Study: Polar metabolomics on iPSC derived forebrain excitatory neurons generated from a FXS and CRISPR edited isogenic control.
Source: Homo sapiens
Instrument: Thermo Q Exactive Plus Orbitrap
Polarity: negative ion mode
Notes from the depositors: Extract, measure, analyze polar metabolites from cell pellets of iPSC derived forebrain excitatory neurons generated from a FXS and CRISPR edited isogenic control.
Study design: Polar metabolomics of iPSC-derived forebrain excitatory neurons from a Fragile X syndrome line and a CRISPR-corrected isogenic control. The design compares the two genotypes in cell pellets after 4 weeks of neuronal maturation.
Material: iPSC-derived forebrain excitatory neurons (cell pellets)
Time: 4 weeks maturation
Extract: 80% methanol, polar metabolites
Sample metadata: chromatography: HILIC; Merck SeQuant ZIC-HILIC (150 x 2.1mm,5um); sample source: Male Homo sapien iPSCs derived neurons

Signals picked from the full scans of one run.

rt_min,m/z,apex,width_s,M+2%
9.26,426.023,1.2e5,14,46
9.28,80.964,2.7e5,10,-
9.28,243.099,8.7e4,13,-
9.28,415.077,8.4e4,12,-
9.28,103.039,8.1e4,16,-
9.28,393.095,8.0e4,10,-
9.28,302.534,7.1e4,10,-
9.28,429.058,7.1e4,10,-
9.28,487.101,6.7e4,9,-
9.28,103.998,6.2e4,42,-
9.28,107.037,5.4e4,9,-
9.28,197.057,3.2e4,6,-
9.30,192.017,1.5e5,10,-
9.30,120.980,7.8e4,12,-
9.30,604.132,5.4e4,9,-
9.30,247.094,3.1e4,10,-
9.31,421.065,9.6e4,9,-
9.32,94.003,1.8e5,6,-
9.32,73.028,1.6e5,30,-
9.32,200.094,1.1e5,45,-
9.32,143.035,9.7e4,7,-
9.32,191.057,9.4e4,17,-
9.32,189.003,9.1e4,10,-
9.32,142.040,9.1e4,49,-
9.32,118.004,8.7e4,6,-
9.32,89.013,8.6e4,17,-
9.32,232.083,7.3e4,7,-
9.32,137.046,6.0e4,16,-
9.32,185.046,5.1e4,7,-
9.32,76.003,5.0e4,6,-
9.32,288.006,4.9e4,9,-
9.32,219.088,4.7e4,6,-
9.32,79.029,4.6e4,6,-
9.32,172.070,4.4e4,14,-
9.32,119.034,4.2e4,22,-
9.32,144.019,4.0e4,10,-
9.32,201.089,3.8e4,10,-
9.32,119.043,3.5e4,17,-
9.32,108.032,3.4e4,6,-
9.32,141.066,3.3e4,17,-
9.32,215.068,3.3e4,6,-
9.32,234.100,3.3e4,7,-
9.32,220.084,3.2e4,4,-
9.32,123.030,3.1e4,6,-
9.32,227.068,3.0e4,17,-
9.33,232.010,1.9e5,13,-
9.33,626.113,3.0e4,12,-
9.35,165.018,6.7e4,43,-
9.35,246.968,6.6e4,7,-
9.35,174.946,4.3e4,16,-
9.35,158.126,4.2e4,35,-
9.35,443.047,3.9e4,9,-
9.35,231.998,3.8e4,10,-
9.35,273.038,3.7e4,13,-
9.35,251.004,3.3e4,9,-
9.35,226.109,3.3e4,15,-
9.35,233.067,3.2e4,13,-
9.35,139.006,3.1e4,6,-
9.35,613.141,9.6e4,10,7
9.37,203.067,1.5e5,13,-
9.37,168.990,1.4e5,10,-
9.37,148.032,1.3e5,14,-
9.37,258.039,7.9e4,9,-
9.37,177.040,7.5e4,30,-
9.37,211.097,4.2e4,32,-
9.37,203.019,4.2e4,9,-
9.37,272.003,4.1e4,12,-
9.38,233.078,7.7e4,14,-
9.40,202.072,2.5e5,39,-
9.40,99.008,1.2e5,25,-
9.40,165.091,6.0e4,40,-
9.40,192.066,5.2e4,56,-
9.40,308.099,4.7e4,17,-
9.40,628.058,4.2e4,12,-
9.42,111.008,1.8e5,23,-
9.45,173.008,2.2e5,16,-
9.45,165.040,9.1e4,26,-
9.45,132.867,5.5e4,15,-
9.45,156.942,4.6e4,10,-
9.45,221.154,3.9e4,31,-
9.45,166.050,3.1e4,7,-
9.47,116.927,1.0e5,23,-
9.47,111.055,1.0e5,38,-
9.47,229.083,9.8e4,16,-
9.47,98.035,9.0e4,15,-
9.47,154.946,8.3e4,12,-
9.47,135.019,7.0e4,27,-
9.47,153.030,4.6e4,12,-
9.47,178.073,4.2e4,13,-
9.47,110.071,3.9e4,25,-
9.47,167.107,3.5e4,16,-
9.47,134.864,3.1e4,10,-
9.47,77.968,3.1e4,20,-
9.49,95.024,2.5e5,15,-
9.49,110.035,2.4e5,15,-
9.49,160.051,2.4e5,52,-
9.49,149.046,2.4e5,27,-
9.49,177.077,2.1e5,36,-
9.49,172.957,2.0e5,12,-
9.49,138.066,1.6e5,16,-
9.49,201.078,1.6e5,58,-
9.49,190.073,1.5e5,45,-
9.49,164.046,1.4e5,27,-
9.49,166.061,1.2e5,36,-
9.49,135.030,1.2e5,12,-
9.49,120.019,1.1e5,16,-
9.49,152.046,1.1e5,19,-
9.49,150.030,1.1e5,26,-
9.49,134.071,1.1e5,38,-
9.49,161.082,1.1e5,19,-
9.49,139.050,9.3e4,25,-
9.49,138.030,9.1e4,26,-
9.49,174.078,9.0e4,26,-
9.49,162.078,8.8e4,25,-
9.49,191.057,8.5e4,29,-
9.49,165.077,7.4e4,49,-
9.49,191.093,7.1e4,23,-
9.49,164.082,7.1e4,30,-
9.49,199.073,6.7e4,29,-
9.49,176.082,6.6e4,30,-
9.49,193.072,6.5e4,19,-
9.49,93.045,6.3e4,20,-
9.49,162.959,5.8e4,10,-
9.49,162.030,5.4e4,17,-
9.49,189.041,5.4e4,25,-
9.49,147.055,4.8e4,30,-
9.49,94.040,4.6e4,12,-
9.49,218.068,4.6e4,15,-
9.49,180.077,4.4e4,13,-
9.49,149.035,4.2e4,10,-
9.49,115.050,3.9e4,35,-
9.49,167.057,3.8e4,39,-
9.49,100.003,3.7e4,7,-
9.49,123.901,3.1e4,16,-
9.49,170.072,3.1e4,6,-
9.52,90.970,2.2e5,101,-
9.52,213.089,1.5e5,30,-
9.52,210.078,1.4e5,45,-
9.52,211.073,1.1e5,27,-
9.52,155.035,9.5e4,26,-
9.52,169.051,9.0e4,27,-
9.52,199.062,8.4e4,26,-
9.52,182.046,7.8e4,22,-
9.52,178.061,7.6e4,26,-
9.52,100.984,7.2e4,46,-
9.52,176.057,6.7e4,15,-
9.52,242.105,6.2e4,26,-
9.52,83.013,5.7e4,27,-
9.52,218.104,5.5e4,29,-
9.52,187.073,5.3e4,9,-
9.52,278.013,5.0e4,8,-
9.52,108.044,5.0e4,29,-
9.52,257.116,4.5e4,23,-
9.52,201.089,4.5e4,9,-
9.52,214.109,3.7e4,6,-
9.52,95.060,3.6e4,20,-
9.52,195.067,3.4e4,9,-
9.52,231.100,3.2e4,6,-
9.54,74.992,9.4e4,92,-
9.54,409.060,9.1e4,6,-
9.54,193.024,6.6e4,12,-
9.54,160.024,5.4e4,15,-
9.54,172.070,4.2e4,12,-
9.57,194.905,5.4e4,22,-
9.57,122.054,3.2e4,9,-
9.57,297.009,4.4e4,7,-
9.59,303.013,1.8e5,6,-
9.59,356.037,1.7e5,5,-
9.59,145.013,1.4e5,16,-
9.59,157.013,1.2e5,12,-
9.59,217.989,9.4e4,7,-
9.59,275.125,7.7e4,9,5
9.59,323.078,6.0e4,7,-
9.59,161.993,4.3e4,9,-
9.59,94.037,3.8e4,20,-
9.59,374.987,3.6e4,6,-
9.59,321.094,9.8e4,19,-
9.59,444.033,4.7e4,6,-
9.59,334.055,3.8e4,5,-
9.61,85.028,2.5e5,42,-
9.61,387.079,2.4e5,6,-
9.61,281.031,2.1e5,6,-
9.61,163.024,1.9e5,12,-
9.61,72.992,1.7e5,26,-
9.61,167.996,1.0e5,9,-
9.61,209.030,9.3e4,22,-
9.61,176.046,7.2e4,16,-
9.61,312.995,6.8e4,6,-
9.61,297.956,6.3e4,5,-
9.61,126.055,4.8e4,43,-
9.61,186.041,3.9e4,7,-
9.61,385.063,3.7e4,3,-
9.61,422.972,3.7e4,4,-
9.61,340.998,3.5e4,6,-
9.61,155.045,3.1e4,6,-
9.62,394.068,2.1e5,6,-
9.62,259.971,1.8e5,7,-
9.62,400.990,7.0e4,6,-
9.64,196.062,1.3e5,25,-
9.64,226.073,8.7e4,4,-
9.64,411.024,7.0e4,4,-
9.64,215.093,6.9e4,15,-
9.64,142.015,6.3e4,13,-
9.64,261.029,6.2e4,6,-
9.64,197.083,5.2e4,17,-
9.64,135.038,4.2e4,6,-
9.64,268.095,4.1e4,4,-
9.64,246.100,4.1e4,19,-
9.64,238.073,3.9e4,39,-
9.64,332.969,3.7e4,4,-
9.64,423.055,3.5e4,4,-
9.64,258.100,3.4e4,20,-
9.64,240.100,3.4e4,7,-
9.64,197.057,3.3e4,12,-
9.64,411.059,3.1e4,4,-
9.64,215.068,3.0e4,16,-
9.64,357.948,1.0e5,5,-
9.64,314.958,9.6e4,4,-
9.64,306.077,5.8e4,12,-
9.66,96.959,1.6e5,4,-
9.66,229.012,1.2e5,8,-
9.66,298.998,1.2e5,3,-
9.66,259.013,1.1e5,7,-
9.66,167.001,8.0e4,6,-
9.66,139.006,7.2e4,12,-
9.66,135.970,5.3e4,7,-
9.66,298.002,3.4e4,4,-
9.67,335.966,5.2e4,9,-
9.67,421.066,4.7e4,9,-
9.67,574.962,3.2e4,9,-
9.69,297.153,5.8e4,8,-
9.69,151.039,3.8e4,42,-
9.71,433.943,7.1e4,10,-
9.71,122.024,6.6e4,45,-
9.71,194.996,5.4e4,9,-
9.71,672.939,4.1e4,9,-
9.74,176.926,1.4e5,9,-
9.74,219.978,1.3e5,13,-
9.74,156.056,1.1e5,23,-
9.74,78.964,7.3e4,6,-
9.74,230.068,6.2e4,5,-
9.74,108.032,4.7e4,14,-
9.74,220.084,4.3e4,4,-
9.74,227.068,3.6e4,20,-
9.74,531.920,6.2e4,12,-
9.76,189.078,2.7e5,33,-
9.76,146.035,2.0e5,36,-
9.76,173.046,2.0e5,32,-
9.76,146.071,1.7e5,26,-
9.76,158.046,1.4e5,26,-
9.76,457.889,1.2e5,10,-
9.76,89.013,1.1e5,22,-
9.76,174.066,1.1e5,30,-
9.76,152.926,1.0e5,35,-
9.76,195.950,9.6e4,22,-
9.76,158.035,9.1e4,22,-
9.76,213.078,7.4e4,43,-
9.76,135.067,7.3e4,10,-
9.76,148.062,7.1e4,45,-
9.76,151.050,6.9e4,7,-
9.76,172.051,6.6e4,26,-
9.76,294.928,5.7e4,17,-
9.76,149.035,5.3e4,12,-
9.76,222.078,5.3e4,4,-
9.76,149.054,5.2e4,13,-
9.76,227.105,4.7e4,4,-
9.76,226.109,3.7e4,13,-
9.76,479.871,3.5e4,14,-
9.76,249.150,3.3e4,4,-
9.76,283.096,3.1e4,4,-
9.76,271.095,3.1e4,13,-
9.78,93.008,2.5e5,27,-
9.78,174.946,2.4e5,20,-
9.78,144.056,2.1e5,25,-
9.78,119.024,1.9e5,12,-
9.78,108.056,1.3e5,9,-
9.78,185.082,1.2e5,10,-
9.78,212.094,9.8e4,26,-
9.78,117.020,9.7e4,7,-
9.78,123.019,9.6e4,29,-
9.78,280.036,8.8e4,16,-
9.78,170.046,7.7e4,22,-
9.78,95.013,7.0e4,13,-
9.78,185.046,6.7e4,23,-
9.78,115.029,6.0e4,7,-
9.78,129.038,5.7e4,22,-
9.78,124.039,5.7e4,7,-
9.78,72.008,4.2e4,36,-
9.78,281.116,4.0e4,7,-
9.78,260.115,3.9e4,4,-
9.78,273.111,3.8e4,4,-
9.78,280.095,3.7e4,7,-
9.78,227.093,3.6e4,6,-
9.78,314.881,3.4e4,4,-
9.78,285.111,3.1e4,9,-
9.81,333.060,1.9e5,16,-
9.81,198.917,1.5e5,81,-
9.81,96.055,1.5e5,12,-
9.81,416.842,8.1e4,11,-
9.81,398.886,7.9e4,13,-
9.81,239.105,6.9e4,23,-
9.81,187.073,5.1e4,12,-
9.81,269.116,5.1e4,10,-
9.81,357.000,5.0e4,13,-
9.81,232.893,4.6e4,7,-
9.81,270.111,4.0e4,4,-
9.81,256.084,3.5e4,4,-
9.83,259.023,2.4e5,14,-
9.83,176.928,2.0e5,20,-
9.83,316.869,1.9e5,20,-
9.83,308.058,1.1e5,22,-
9.83,274.182,3.1e4,33,-
9.85,78.955,2.1e5,4,-
9.85,194.937,2.0e5,16,-
9.85,189.003,1.8e5,14,-
9.85,488.878,1.6e5,26,-
9.85,78.980,1.2e5,17,-
9.85,118.950,1.2e5,33,-
9.85,416.851,1.1e5,14,-
9.85,221.060,8.9e4,10,-
9.85,136.949,8.6e4,32,-
9.88,96.978,2.1e5,9,-
9.88,71.012,1.3e5,33,-
9.88,586.855,9.1e4,18,-
9.88,298.859,5.7e4,23,-
9.88,280.068,5.6e4,12,-
9.88,177.011,5.5e4,19,-
9.88,181.071,4.5e4,13,-
9.88,317.058,8.8e4,7,-
9.90,415.846,1.3e5,20,-
9.90,168.990,8.2e4,13,-
9.90,125.023,7.7e4,12,-
9.90,428.847,6.3e4,39,-
9.90,277.033,4.9e4,4,-
9.93,96.959,2.3e5,6,-
9.93,116.024,2.3e5,6,-
9.93,214.073,2.1e5,6,-
9.93,173.082,2.0e5,33,-
9.93,147.030,1.7e5,6,-
9.93,183.067,1.6e5,12,-
9.93,135.055,1.6e5,25,-
9.93,89.013,1.4e5,12,-
9.93,158.035,1.3e5,12,-
9.93,228.089,1.2e5,6,-
9.93,119.060,1.2e5,33,-
9.93,200.057,1.2e5,38,-
9.93,146.054,1.2e5,17,-
9.93,155.035,1.2e5,7,-
9.93,143.035,1.1e5,4,-
9.93,159.030,1.1e5,10,-
9.93,237.089,1.0e5,4,-
9.93,230.104,9.8e4,4,-
9.93,226.073,9.6e4,4,-
9.93,115.029,9.5e4,6,-
9.93,170.046,8.8e4,17,-
9.93,251.105,8.3e4,4,-
9.93,243.100,8.2e4,12,-
9.93,203.057,8.0e4,35,-
9.93,148.062,8.0e4,6,-
9.93,267.100,7.8e4,4,-
9.93,185.046,7.1e4,6,-
9.93,252.100,6.7e4,4,-
9.93,259.095,5.8e4,4,-
9.93,108.044,5.7e4,9,-
9.93,147.055,5.7e4,6,-
9.93,246.100,5.4e4,3,-
9.93,124.039,5.3e4,10,-
9.93,684.832,5.2e4,14,-
9.93,256.084,4.6e4,4,-
9.93,119.034,4.5e4,6,-
9.93,249.090,4.5e4,6,-
9.93,266.116,4.5e4,3,-
9.93,268.096,4.3e4,3,-
9.93,197.083,4.2e4,9,-
9.93,240.100,4.2e4,4,-
9.93,195.033,4.1e4,12,-
9.93,250.085,4.0e4,4,-
9.93,265.085,4.0e4,4,-
9.93,335.879,3.9e4,30,-
9.93,144.066,3.5e4,6,-
9.93,238.084,3.4e4,9,-
9.93,294.111,3.4e4,4,-
9.93,231.100,3.3e4,4,-
9.93,227.068,3.3e4,4,-
9.93,227.106,3.2e4,6,-
9.93,97.028,3.2e4,17,-
9.93,271.095,3.2e4,4,-
9.93,285.111,3.2e4,7,-
9.93,256.095,3.1e4,4,-
9.93,229.073,3.1e4,4,-
9.93,387.118,3.1e4,12,-
9.93,652.757,3.0e4,27,-
9.93,554.780,3.1e4,20,-
9.95,96.938,1.2e5,15,-
9.95,610.800,1.1e5,25,-
9.95,96.008,9.8e4,10,-
9.95,96.975,9.3e4,9,-
9.95,225.061,8.5e4,13,-
9.95,78.935,6.9e4,15,-
9.95,99.007,6.9e4,14,-
